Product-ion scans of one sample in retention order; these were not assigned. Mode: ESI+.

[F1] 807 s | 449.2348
249.185	999
147.042	434
165.056	282
267.197	153
250.191	118
231.171	89
213.160	70
135.115	57
93.067	51
95.089	43
148.044	41
166.056	41
251.188	38
131.080	33
153.086	30

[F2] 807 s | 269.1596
223.168	999
81.070	441
93.069	371
109.101	214
95.084	213
139.074	201
67.056	185
121.100	153
107.088	140
123.117	136
205.158	132
224.174	122
79.053	120
123.078	119
135.081	118
127.112	117
149.125	95
97.064	84
125.069	84
167.105	78
153.096	77
126.072	72
177.164	72
137.099	71
159.110	71
179.197	70
71.079	65
187.157	65
119.087	64
133.102	64
111.042	63
77.040	61
97.100	61
83.089	60
111.108	55
105.075	54

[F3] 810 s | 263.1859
147.116	999
203.180	676
119.086	612
95.085	604
133.100	577
105.069	533
109.099	390
161.134	264
93.068	258
121.102	246
91.052	214
107.085	196
81.071	174
148.129	155
69.068	134
106.070	115
123.111	112
135.113	93
120.085	89
162.136	82
83.082	78
160.123	75
175.142	71
204.197	65
171.125	60
147.077	60
221.182	60
131.082	59
145.098	58
159.116	58
111.088	55
67.054	54
134.107	49
153.138	42
121.068	42
205.171	39

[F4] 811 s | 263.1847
147.116	999
105.069	665
133.100	664
203.179	639
119.086	510
95.086	506
161.131	453
109.099	431
121.099	315
107.084	302
148.119	194
81.068	185
91.054	163
123.118	131
145.100	129
93.070	117
160.129	115
83.083	109
106.071	107
120.087	94
204.189	89
175.147	85
134.104	82
131.086	77
67.055	74
162.141	70
97.100	68
79.051	63
96.085	53
159.147	53
204.228	48
178.162	48
161.195	46
135.117	45
69.073	44
83.060	43

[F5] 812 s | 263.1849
147.116	999
203.177	692
105.071	557
133.102	497
119.086	462
95.083	351
109.102	293
161.133	255
107.082	245
121.102	201
93.067	143
81.069	132
145.099	128
148.118	112
123.120	103
91.051	97
175.143	87
147.078	86
160.126	75
122.101	73
134.105	72
135.121	66
204.181	66
69.068	65
162.137	64
83.087	62
79.052	59
106.075	54
131.086	49
96.086	45
97.100	45
133.159	43

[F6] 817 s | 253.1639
91.055	999
93.069	715
67.054	316
119.084	314
93.032	300
105.069	273
81.070	263
119.050	252
77.039	230
79.054	225
95.049	214
109.065	201
95.086	196
107.049	159
133.064	136
94.072	119
137.064	116
65.040	111
83.085	107
105.046	107
107.084	106
133.096	78
133.134	70
111.047	68
83.049	67
131.086	63
69.071	57
121.067	57
66.038	54
92.063	53
136.086	49
108.051	48
149.140	47
139.075	46
147.096	43

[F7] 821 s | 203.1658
105.069	999
119.085	979
95.086	685
147.116	682
109.100	459
81.069	395
133.101	329
67.054	309
107.084	234
91.055	205
93.071	136
145.098	127
121.103	123
123.117	117
161.135	115
69.070	96
79.052	77
120.095	68
130.072	68
131.092	67
159.119	67
103.054	66
175.146	56
134.100	54
106.068	53
135.117	50
65.050	46
148.122	44

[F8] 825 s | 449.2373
249.183	999
147.047	201
267.195	174
250.185	162
121.103	105
165.055	101
268.192	88
107.080	66
151.107	65
221.196	60
165.127	56
137.103	50
213.171	50
302.208	50

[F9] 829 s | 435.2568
147.043	999
165.053	608
253.219	298
97.101	238
235.205	222
217.194	200
148.048	167
111.116	132
95.085	112
83.086	108
109.098	93
218.200	82
179.141	79
147.116	75
153.130	73
121.101	72
161.129	68
81.074	66
123.115	64
69.073	62
135.113	60
175.140	58
165.127	56
125.133	54
125.099	51
133.104	48
166.061	47
119.092	45
171.138	45
111.075	45
269.130	44
151.147	43
137.093	41
85.062	38
157.125	38
141.089	37

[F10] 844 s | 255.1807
97.064	999
93.069	845
79.053	664
81.070	457
121.099	372
135.116	334
69.070	253
107.086	215
109.101	204
95.086	183
67.054	162
91.054	146
149.132	139
122.105	125
77.037	121
113.063	112
191.178	105
125.057	103
94.071	95
105.068	88
131.083	80
145.103	79
109.062	75
99.047	69
83.085	67
107.051	65
209.185	63
108.086	59
111.074	59
65.041	57
136.111	56
135.081	54
111.044	52
92.059	51
219.182	49
70.070	49

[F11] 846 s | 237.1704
93.069	999
79.053	578
97.064	506
81.072	394
95.084	289
121.100	283
109.102	216
91.053	183
107.087	183
67.054	182
69.072	170
105.066	168
83.085	167
135.115	159
177.162	146
77.037	135
119.083	101
113.060	95
83.048	93
85.063	87
71.047	85
80.054	84
123.081	82
131.087	79
123.117	76
121.062	71
94.074	70
145.098	69
71.098	65
193.156	63
111.081	58
133.103	58
122.099	54
108.088	51

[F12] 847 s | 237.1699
93.070	999
79.055	398
107.086	310
97.064	279
81.070	231
91.055	224
67.055	207
119.083	178
133.098	155
69.070	146
105.066	139
77.039	135
159.112	119
131.086	118
109.104	112
95.086	106
121.060	103
121.100	103
135.114	99
109.064	79
191.139	68
83.091	66
111.078	66
149.094	66
191.175	65
113.055	61
147.118	61
122.098	56
177.162	55
81.031	53
123.042	52
83.044	51
122.125	50
179.212	49
94.073	48
137.128	48

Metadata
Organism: Eremophila oppositifolia
MS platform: micrOTOF-Q II
Setting: eremean
Phylogenetic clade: h
Material: leaf extract
Data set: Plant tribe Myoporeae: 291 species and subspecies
